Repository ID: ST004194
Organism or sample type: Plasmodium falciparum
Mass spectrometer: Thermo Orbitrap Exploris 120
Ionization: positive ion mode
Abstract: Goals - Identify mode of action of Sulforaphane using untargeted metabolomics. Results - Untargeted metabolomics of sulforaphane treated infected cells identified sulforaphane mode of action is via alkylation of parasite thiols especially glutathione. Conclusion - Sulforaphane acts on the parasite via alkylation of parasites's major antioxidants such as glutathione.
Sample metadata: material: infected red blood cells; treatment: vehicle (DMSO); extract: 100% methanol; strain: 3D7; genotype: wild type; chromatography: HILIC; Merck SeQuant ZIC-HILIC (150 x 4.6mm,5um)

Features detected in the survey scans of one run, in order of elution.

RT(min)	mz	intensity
6.00	689.435	2.1e6
6.00	763.603	2.1e6
6.00	690.546	2.0e6
6.00	680.476	2.0e6
6.00	796.498	2.0e6
6.00	662.818	1.9e6
6.00	670.980	1.8e6
6.00	734.462	1.8e6
6.00	640.406	1.8e6
6.00	648.410	1.8e6
6.00	685.132	1.7e6
6.00	649.610	1.7e6
6.00	660.417	1.7e6
6.00	645.209	1.7e6
6.00	654.214	1.6e6
6.00	652.322	1.6e6
6.00	693.736	1.5e6
6.00	656.080	1.5e6
6.00	660.234	1.5e6
6.00	636.220	1.4e6
6.00	227.168	1.4e6
6.00	641.106	1.4e6
6.00	698.039	1.4e6
6.00	705.335	1.4e6
6.00	705.111	1.4e6
6.00	496.339	1.4e6
6.00	685.767	1.4e6
6.00	705.222	1.2e6
6.00	664.419	1.2e6
6.00	369.238	1.2e6
6.00	715.117	1.2e6
6.00	661.306	1.2e6
6.00	707.045	1.2e6
6.00	676.228	1.2e6
6.00	702.742	1.2e6
6.00	648.320	1.1e6
6.00	636.737	1.1e6
6.00	715.750	1.1e6
6.00	627.898	1.1e6
6.00	729.905	1.1e6
